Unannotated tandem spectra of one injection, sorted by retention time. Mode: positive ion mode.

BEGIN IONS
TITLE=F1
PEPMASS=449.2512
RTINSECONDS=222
159.064 153
193.120 999
194.126 128
219.099 364
229.139 54
237.112 72
239.083 43
241.073 90
251.124 78
253.141 685
254.138 60
END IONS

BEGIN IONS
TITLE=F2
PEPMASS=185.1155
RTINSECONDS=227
97.006 56
105.069 60
121.101 86
124.024 56
144.080 166
145.089 999
173.088 120
183.093 80
END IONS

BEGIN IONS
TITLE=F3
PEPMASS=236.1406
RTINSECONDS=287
96.022 23
115.056 58
124.111 39
136.053 286
138.049 103
142.123 999
143.126 72
144.057 53
155.065 34
160.052 76
161.056 30
172.053 32
173.058 30
173.080 33
175.073 56
187.075 66
193.066 25
236.140 28
END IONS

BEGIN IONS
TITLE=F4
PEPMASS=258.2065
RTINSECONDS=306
105.033 959
106.049 185
107.048 319
133.100 152
134.059 999
135.060 205
163.075 662
170.096 235
171.095 171
182.086 303
197.107 800
199.082 152
202.072 416
215.110 189
243.112 167
END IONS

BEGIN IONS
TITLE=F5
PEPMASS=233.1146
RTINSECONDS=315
123.117 62
132.080 64
133.096 105
134.098 58
135.044 104
135.104 71
146.095 87
157.069 80
161.084 144
162.091 83
173.066 81
174.092 69
175.096 166
176.104 134
189.077 230
190.083 88
204.102 999
205.105 222
END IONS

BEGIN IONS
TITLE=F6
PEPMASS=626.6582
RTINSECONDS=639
331.953 22
394.972 25
414.980 24
456.990 27
477.988 34
478.988 31
479.997 20
540.005 34
541.007 104
542.009 59
559.016 39
560.028 22
622.029 36
623.031 999
624.034 639
625.038 75
END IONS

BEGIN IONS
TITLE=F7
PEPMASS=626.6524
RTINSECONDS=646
331.954 21
351.964 22
456.989 26
476.994 32
477.992 25
478.989 32
479.989 22
540.003 41
541.011 143
542.015 54
559.021 52
560.030 34
622.026 40
623.032 999
624.035 645
625.035 72
END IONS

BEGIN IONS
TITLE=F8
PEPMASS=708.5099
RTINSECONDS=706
435.005 49
439.199 144
495.266 731
496.272 274
551.329 839
552.334 283
607.394 973
608.394 616
609.398 173
663.453 999
664.455 428
665.463 92
708.511 53
END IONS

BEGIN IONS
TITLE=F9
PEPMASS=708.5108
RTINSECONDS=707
439.204 69
495.263 728
496.273 226
551.332 925
552.332 266
607.389 999
608.396 463
609.343 60
609.396 133
663.455 812
664.458 400
665.456 85
END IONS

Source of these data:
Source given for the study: food metagenome
Acquired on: maXis
Study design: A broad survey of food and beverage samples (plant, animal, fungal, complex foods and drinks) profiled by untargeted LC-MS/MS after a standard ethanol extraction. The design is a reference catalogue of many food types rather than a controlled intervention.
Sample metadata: food category: food_source_plant; method: C18 reverse phase UHPLC, ESI positive, Bruker maXis impact HD; material: Sesame_oil; extract: ethanol-water (19:1); setting: solid material, frozen
Data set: GFOP - Food - Beverage - Data set 1
